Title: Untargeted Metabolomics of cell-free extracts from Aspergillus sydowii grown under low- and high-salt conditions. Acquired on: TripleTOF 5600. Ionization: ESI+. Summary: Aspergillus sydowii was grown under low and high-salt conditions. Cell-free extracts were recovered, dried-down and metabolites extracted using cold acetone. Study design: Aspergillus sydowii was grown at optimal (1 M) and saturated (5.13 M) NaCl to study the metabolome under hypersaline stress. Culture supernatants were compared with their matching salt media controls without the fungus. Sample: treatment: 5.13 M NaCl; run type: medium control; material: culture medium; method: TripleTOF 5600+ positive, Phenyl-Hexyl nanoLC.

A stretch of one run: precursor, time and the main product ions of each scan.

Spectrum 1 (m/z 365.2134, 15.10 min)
strong (>30%): 215.1264 347.2043
medium (5-30%): 202.1094 259.1487 284.1878 293.2234 301.1571 319.1011 365.2100
weak (<5%): 81.0705 123.1146 171.1064 184.1312 303.1722 303.1914

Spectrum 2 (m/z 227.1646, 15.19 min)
strong (>30%): 153.1250 177.1268 209.1151 209.1525 227.1684
medium (5-30%): 93.0682 135.0820 135.1136 139.1093 149.1407 154.1573 165.0542 180.9941 181.0587 181.0824 181.1232 181.1441 182.1652 199.1731 209.0796 209.1311
weak (<5%): 181.0330

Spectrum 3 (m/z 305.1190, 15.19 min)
strong (>30%): 141.0298 151.0772 155.0469 156.0546 170.0716 189.1277 199.0779 243.1451 284.1800 287.2018 288.1145
medium (5-30%): 142.0428 158.1182 191.1047 202.1008 202.1151 217.1241 217.1557 259.0946 269.1624 287.0962 287.1804

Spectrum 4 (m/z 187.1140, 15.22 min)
strong (>30%): 128.9501 141.9583 145.9518 187.1149
medium (5-30%): 57.0724 71.0876 85.1025 86.1042 98.9758 100.1188 101.9650 114.1362 116.9496 130.9450 140.9571 140.9869 142.9914 155.1062 169.1247 170.1969 171.0823 171.9676

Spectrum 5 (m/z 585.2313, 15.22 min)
strong (>30%): 355.1735 585.2294
medium (5-30%): 149.0954 213.0569 240.1069 327.1785 338.1405 413.1451 470.1629 470.1929 510.1947 510.2221
weak (<5%): 165.0975 212.1181 238.1138 280.1424 295.1380 296.1118 314.1342 314.1528 395.1374 413.1928

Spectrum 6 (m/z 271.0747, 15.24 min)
strong (>30%): 225.0677
medium (5-30%): 153.9921 181.0375 183.0502 229.0836 229.2186 253.1066 253.1231
weak (<5%): 160.9489 207.0555 225.1066 229.0973 235.1765 253.1689 271.0747

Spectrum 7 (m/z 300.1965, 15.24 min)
strong (>30%): 123.1159 124.1113 202.1057 203.1179 207.0824 216.1184 249.1344 282.0474 284.0469
medium (5-30%): 145.0459 157.0996 157.9982 165.9004 179.0602 201.1347 243.1531 246.1344 249.1218 253.9592 255.1431 265.1338 283.0486

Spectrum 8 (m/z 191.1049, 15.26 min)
strong (>30%): 173.0978 191.1071
medium (5-30%): 121.0652 131.0862 133.0645 145.0981 173.0577
weak (<5%): 91.0593 105.0322 117.0675 119.0896 145.0758 145.1082 145.1251 155.0808 155.0916

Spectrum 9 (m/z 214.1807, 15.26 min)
strong (>30%): 84.9586 97.0592 141.0001 158.0290 173.0116 196.0842
medium (5-30%): 77.0402 83.0635 84.9670 168.1068 197.1185
weak (<5%): 83.0474

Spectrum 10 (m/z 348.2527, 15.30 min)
strong (>30%): 147.0766 184.1312 189.1371 202.1031 245.1480 248.1640 307.0356
medium (5-30%): 81.0713 113.0564 123.1149 123.1240 136.0634 190.1274 190.1396 203.1048 248.1507 260.1214 261.0137 267.1638 302.2019 303.2010 341.2331

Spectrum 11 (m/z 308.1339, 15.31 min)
strong (>30%): 159.0649
medium (5-30%): 202.1161 218.1385 308.1342
weak (<5%): 99.0435 290.2170

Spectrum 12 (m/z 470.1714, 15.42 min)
strong (>30%): 240.1081 470.1666
medium (5-30%): 149.0945 165.0906 195.0882 212.1181 213.0543 215.1272 223.0828
weak (<5%): 241.0896

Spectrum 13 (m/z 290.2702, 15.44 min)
strong (>30%): 290.2701
medium (5-30%): 272.2481 272.2639
weak (<5%): 97.0994 136.0670 143.9927 156.9761 160.9838 184.1277 187.1071 202.0393 202.1031 202.1201 209.1518 233.0105 244.1155 244.1322 244.1430 255.1629 272.1143 272.1384 272.1941

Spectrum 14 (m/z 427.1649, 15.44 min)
strong (>30%): 169.1090 197.1053 427.1591
medium (5-30%): 140.0819 155.0834 180.0830 185.1139 186.2201 202.1074 213.0530 219.1793 272.1053 352.1096
weak (<5%): 121.0994 245.1603 352.1375 353.1593 363.1275 385.2363 386.0398 409.1948 409.2547

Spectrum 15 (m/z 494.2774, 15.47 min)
strong (>30%): 378.1812 423.2342
medium (5-30%): 293.1217 366.1764
weak (<5%): 366.2018

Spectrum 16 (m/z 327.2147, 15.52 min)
strong (>30%): 291.1984 327.2135
medium (5-30%): 98.9847 143.0945 161.1022 171.1111 174.9921 202.1062 233.0544 239.1603 239.1696 255.1777 257.0524 263.2017 273.1866 281.0468 281.0616 284.1890 285.1761 309.1159 309.2007 309.2297

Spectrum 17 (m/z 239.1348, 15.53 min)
strong (>30%): 133.0633 193.0459 193.1308 197.0759 221.1158 221.1556
medium (5-30%): 123.0047 133.1048 147.1142 151.0360 151.0745 165.0132 165.0533 175.1111 179.0620 195.1288 197.1376 197.9297 203.1358 203.1801 219.1451 221.0815

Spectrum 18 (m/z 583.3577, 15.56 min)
strong (>30%): 583.3533
medium (5-30%): 216.1221 369.2391
weak (<5%): 159.0628 168.1333 286.1667 298.1948 298.2098

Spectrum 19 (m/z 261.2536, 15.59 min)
strong (>30%): 173.0147 185.1168 215.1212 216.1928 218.1469 220.1621 233.1609 243.1183
medium (5-30%): 84.9582 120.0834 139.1100 157.0269 157.0372 181.1549 201.1387 215.0715 216.1405 218.1341 243.0560 243.0823 243.2001 243.2155

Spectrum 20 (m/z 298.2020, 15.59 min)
strong (>30%): 282.0519 298.2001
medium (5-30%): 167.1432 266.0202 280.1878
weak (<5%): 149.1275 202.1069

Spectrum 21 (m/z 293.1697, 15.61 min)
strong (>30%): 275.1982 293.1738
medium (5-30%): 235.1639 257.1916 275.1592
weak (<5%): 131.0880 133.0993 159.1172 186.9953 188.9897 202.1097 205.1295 234.0178 237.1410 239.1848 247.0328 247.0762 247.1182 247.1727 257.2069 275.0742 275.1320

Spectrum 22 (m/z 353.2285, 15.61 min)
strong (>30%): 353.2255
medium (5-30%): 115.0422 177.1595 186.1124 202.1057 237.0562 271.1518 303.2173 317.2164 317.2347 333.1539 335.1410 335.1952 335.2159 339.2238
weak (<5%): 81.0729 99.0401 187.1448 189.0314 335.1758

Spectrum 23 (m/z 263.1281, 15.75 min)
strong (>30%): 139.0404 163.0744 217.1294 227.1080 245.1145
medium (5-30%): 123.0777 133.0653 135.0843 143.0927 171.0786 175.1212 181.0938 185.0965 189.1185 199.1232 201.0924 205.0607 205.0802 227.1373 235.1398 245.0964 246.2437

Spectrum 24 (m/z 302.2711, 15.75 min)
strong (>30%): 302.2680
medium (5-30%): 240.1942 257.2236
weak (<5%): 123.1180 136.1185 140.0893 184.1331 185.1324 197.1924 202.1064 222.1733 222.1900 228.1197 239.1712 239.2170 251.1489 256.1223 284.0026 284.1382 284.1797 284.2071 284.2646

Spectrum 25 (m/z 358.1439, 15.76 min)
strong (>30%): 358.1423
medium (5-30%): 197.0750 213.0555
weak (<5%): 88.0786 105.0702 121.0988 128.0796 149.0919 149.0987 158.1471 165.0890 165.0993 169.0801 177.0490 202.1166 213.0342 231.0655 255.0994 297.1655 312.1305 340.1604 340.1885

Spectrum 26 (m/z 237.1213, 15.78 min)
strong (>30%): 191.1164 217.1395 219.1588
medium (5-30%): 123.0023 149.0197 149.0966 163.0331 165.9008 167.0586 173.1041 177.1234 195.9350 218.9396 219.0752 219.0907 219.1141
weak (<5%): 57.0754 121.0082 150.9987 175.1255 191.0491 219.2045

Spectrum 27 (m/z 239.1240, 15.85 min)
strong (>30%): 239.1241
medium (5-30%): 151.0354 193.0496 193.0972
weak (<5%): 123.0004 197.0644 197.0842 221.1575

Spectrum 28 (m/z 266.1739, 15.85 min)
strong (>30%): 218.1428 218.1543 220.1494 220.1689 238.1897 246.1770 248.1164 248.1656 248.1781
medium (5-30%): 143.0330 146.0530 174.0916 175.1160 177.9936 180.0654 202.0819 219.9690 238.1676 249.1144 249.1578

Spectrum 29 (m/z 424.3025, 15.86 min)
strong (>30%): 424.3026
medium (5-30%): 284.1885 324.2144 389.2604
weak (<5%): 181.1385 232.0836 262.0702 267.0714 307.2362 325.2508 353.2494 353.2698 371.2513 378.1645 406.2318 406.2531 406.2957 407.2429 407.2679

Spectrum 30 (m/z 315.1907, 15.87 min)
strong (>30%): 86.0967 132.1010 156.1023 223.0703 297.1941
medium (5-30%): 185.1180 202.0927 202.1078 225.0818 227.0440 227.0956 227.1684 227.2388 250.9021 256.0582 274.0621 279.2357 281.0493 285.1846 287.0316
weak (<5%): 161.0114 297.2206

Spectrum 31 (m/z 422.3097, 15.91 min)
strong (>30%): 229.1449 269.1749 277.2160
medium (5-30%): 155.1066 159.1099 195.1369 227.1266 245.1480 351.2464 351.2622 369.2683 387.2158 404.2475 404.3071
weak (<5%): 93.0701 173.1239 177.1226 231.1219 295.2173 358.1393 369.2430 387.1936

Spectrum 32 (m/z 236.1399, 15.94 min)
strong (>30%): 236.1397
medium (5-30%): 136.0535 142.1221
weak (<5%): 105.0328 159.9815 160.9767 162.0932 175.0849 176.0813 177.9942 180.0841 184.0922 188.9731 190.1223 190.9867 194.9445 218.0794 218.1983

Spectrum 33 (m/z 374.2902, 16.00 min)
strong (>30%): 269.9951 358.0680
medium (5-30%): 73.0481 267.9992 268.9999 320.2600
weak (<5%): 123.1131 175.1327 216.1536 216.1687 226.0693 239.1703 284.0398 356.2008

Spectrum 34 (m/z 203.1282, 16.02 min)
strong (>30%): 157.0482 185.1148
medium (5-30%): 83.0875 111.0829 115.0378 115.1111 125.0989 129.0714 139.0784 139.1093 143.0837 157.0313 157.0770 157.1221 161.1022 161.9650 167.1413 171.1050
weak (<5%): 129.0038 139.0668 145.1258 149.1436

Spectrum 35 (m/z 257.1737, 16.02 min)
strong (>30%): 169.0274 171.0970 175.1440 240.1959
medium (5-30%): 57.0748 69.0763 145.1212 177.1568 211.1635 239.1059

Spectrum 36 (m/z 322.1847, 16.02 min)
strong (>30%): 157.0480 160.9889 188.0122 188.9827 219.1773 234.0170 276.1915 304.1539
medium (5-30%): 158.9667 158.9779 172.1238 175.9743 190.0249 202.1182 203.0900 213.0631 218.9863 219.0020 228.1273 234.0375 304.1893 305.1164

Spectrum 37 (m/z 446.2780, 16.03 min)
strong (>30%): 342.0137 446.2725
medium (5-30%): 136.0614 335.2427 341.0153 428.2691
weak (<5%): 73.0500 147.0674 202.1069 253.1429 275.1953 293.2026 325.9888 335.2170 341.0285 342.0501 410.2586 430.0904 430.1142

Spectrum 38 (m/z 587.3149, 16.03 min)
strong (>30%): 216.1228 373.1992 587.3218
medium (5-30%): 202.1069 255.1536 333.1704
weak (<5%): 125.0921 141.0889 326.1935 326.2090 416.2375 540.2843 540.3140

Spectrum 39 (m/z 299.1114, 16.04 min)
strong (>30%): 227.0898 299.1086
medium (5-30%): 186.9911 257.2536 281.1003 283.0462
weak (<5%): 83.0499 227.1152 263.1707

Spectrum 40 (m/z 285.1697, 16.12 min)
strong (>30%): 203.1442 213.1287 221.1518 231.1350 249.1474 267.1864
medium (5-30%): 121.0991 161.1320 185.1328 186.1465 194.1132 202.1035 202.1131 203.1760 239.1030 249.1792 250.1501 267.1095 267.1348 267.1621 267.2111 268.1519

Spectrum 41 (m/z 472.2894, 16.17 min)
strong (>30%): 258.1693 472.2904
medium (5-30%): 216.1220
weak (<5%): 123.1177 201.1104 218.1406 284.1810

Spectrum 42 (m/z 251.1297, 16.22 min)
strong (>30%): 233.1348 251.1264
medium (5-30%): 75.0268 121.0312 135.0802 139.0386 149.0229 157.1012 181.0565 205.1449 205.2010 208.1760 209.0787 215.1175 226.1772
weak (<5%): 129.0731 166.0824 167.0913 169.0990 187.1109 233.2354

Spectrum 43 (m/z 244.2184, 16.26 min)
strong (>30%): 208.1692 226.1796
medium (5-30%): 163.1483 180.1747
weak (<5%): 198.1848 227.1630

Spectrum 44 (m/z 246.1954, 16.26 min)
strong (>30%): 228.1872
medium (5-30%): 182.1787 208.1684 210.1740 226.1809 246.1919
weak (<5%): 173.1379 180.1776 198.1783

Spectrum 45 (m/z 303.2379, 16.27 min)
strong (>30%): 60.0578
medium (5-30%): 145.0478 151.0389 202.1065 215.1091 275.1476 285.1526 285.1998
weak (<5%): 123.1161

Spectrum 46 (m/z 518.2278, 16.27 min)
strong (>30%): 325.1561
medium (5-30%): 91.0547 178.0854 210.1327 256.1408 265.1291 280.1396 313.1494
weak (<5%): 120.0821 266.1591 353.1297

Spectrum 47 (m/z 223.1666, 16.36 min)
strong (>30%): 207.0307
medium (5-30%): 139.0368 149.0222 177.0532 177.1280 205.1540 223.1645
weak (<5%): 121.0266 159.1184 177.0772 205.1937 209.0098

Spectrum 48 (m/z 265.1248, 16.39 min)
strong (>30%): 217.1393 219.1551 245.1709
medium (5-30%): 105.0343 175.1110 177.0844 179.0535 205.0696 247.1135 247.1887
weak (<5%): 69.0752 75.0324 127.0987 145.0762 181.0756 219.0917 247.0799 247.1648 247.2074

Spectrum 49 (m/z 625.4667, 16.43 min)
strong (>30%): 195.1358 277.2153 295.2267 489.3539 571.4297
medium (5-30%): 149.1312 151.1089 155.1081 279.2316 293.2134 329.2486 335.2518 375.3266 435.3364 441.3170 447.3552 457.3167 459.3502 475.3395 477.3607 553.4130 589.4390

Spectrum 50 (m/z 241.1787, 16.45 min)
strong (>30%): 149.1316 159.1147 177.1265 195.1373
medium (5-30%): 67.0585 81.0705 83.0871 85.0659 93.0748 95.0886 121.1009 131.0851 133.1004 135.1183 173.1244 223.1704
weak (<5%): 79.0582 97.0658 135.0836 151.1157 167.1414 179.1369

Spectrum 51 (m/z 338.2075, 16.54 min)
strong (>30%): 123.1177 143.0973 156.1446 202.1048 216.1221 250.1557 265.1631 266.8294 281.0541 292.1364 320.2333 321.2479
medium (5-30%): 176.0898 202.1150 218.0946 218.1030 239.1603 243.8787 267.1684 291.1936 302.2141 320.2184

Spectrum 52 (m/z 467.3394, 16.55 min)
strong (>30%): 277.2161 295.2220 362.1489 369.1950
medium (5-30%): 155.1062 171.1188 207.1246 249.2220 276.3339 277.0959 285.1820 333.1733 338.2373 351.1714 408.1443 409.1625 413.2888 426.1689 431.2040 431.3075 449.2403 467.3407

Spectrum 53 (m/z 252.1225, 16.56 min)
strong (>30%): 234.1385 252.1245
medium (5-30%): 150.0257 153.0497 176.0937 224.1299
weak (<5%): 75.0276 76.0315 93.0725 118.0539 130.0720 140.0432 147.9719 160.9944 167.0893 185.1033 188.0237 188.1095 192.0965 208.0797 216.1243 224.0929

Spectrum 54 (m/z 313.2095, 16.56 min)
strong (>30%): 277.2144 295.2264
medium (5-30%): 135.1159 139.1112 155.1064 171.1014 231.2090 241.1969 249.2235 259.2051
weak (<5%): 109.1013 121.1000 125.0963 137.0943 147.1163 149.1306 161.1315 165.1282 167.1442 181.1201 200.1668

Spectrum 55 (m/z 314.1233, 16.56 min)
strong (>30%): 182.0809 278.2172 296.2289
medium (5-30%): 121.1005 155.1045 156.1111 171.1051 172.1160 174.1324 181.1228 227.0385 232.2252 242.1995 250.2239 251.2101 260.2043 261.1729 261.1927 279.1541 279.1983 296.1685 297.2134

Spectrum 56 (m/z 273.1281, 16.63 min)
strong (>30%): 255.2102
medium (5-30%): 145.1002 161.1317 213.1658
weak (<5%): 135.1196 147.1181 159.1153 173.1335 199.1468 227.1816

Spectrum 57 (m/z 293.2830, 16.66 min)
strong (>30%): 275.1995
medium (5-30%): 121.0998 125.0956 131.0812 133.1005 137.0953 145.1050 148.0752 151.1126 161.1008 171.0999 175.1469 177.1308 235.0210 239.1777 247.1102 247.2052 257.1852 257.2021 275.2385 275.2755
weak (<5%): 159.1223

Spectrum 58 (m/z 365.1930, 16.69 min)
strong (>30%): 198.1118
medium (5-30%): 123.1163 135.0831 150.0998 151.1112 167.1084 221.1188 245.1549 283.1936 294.2116 319.1045 347.1696 347.1888 365.1897
weak (<5%): 123.0815 143.0935 153.0886 168.1134 263.0197 305.1766 347.2153

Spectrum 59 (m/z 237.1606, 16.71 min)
strong (>30%): 181.0972 217.1420 219.1573
medium (5-30%): 151.0383 177.1615 191.1604 219.2171
weak (<5%): 91.0541 121.0110 123.0042 133.0665 149.0402 149.0457 181.1321 191.0541 193.0910 219.0730 219.1022

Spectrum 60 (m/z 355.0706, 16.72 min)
strong (>30%): 266.9953 355.0730
medium (5-30%): 73.0524 196.1343 268.9725 281.0468 293.0710 309.1206 319.2320

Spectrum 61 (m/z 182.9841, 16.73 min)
strong (>30%): 127.0145 141.9584 155.0457
medium (5-30%): 80.9937 97.9695 98.9838 105.0336 109.0272 127.0329 137.0521 137.9638 138.9748 141.9340 155.0680 165.1266
weak (<5%): 123.0870 126.9502 137.0223 153.9614 155.1141

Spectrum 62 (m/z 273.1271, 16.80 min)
strong (>30%): 273.1270
medium (5-30%): 255.0713 255.1878 255.2054
weak (<5%): 83.0814 93.0687 95.0845 123.1161 144.0453 149.1306 149.1440 159.1151 163.1470 167.1455 177.1601 189.1681 190.9926 203.1752 213.1660 217.1965 227.1831 255.2199

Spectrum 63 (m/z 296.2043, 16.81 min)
strong (>30%): 202.1116 233.1360 250.2018 278.2191
medium (5-30%): 145.0513 147.1169 149.0553 158.9746 166.0024 178.1072 188.0107 222.0692 226.8908 232.1300 237.2170 240.0800 242.1950 245.1563 250.1315 251.1109 268.1770 278.2556
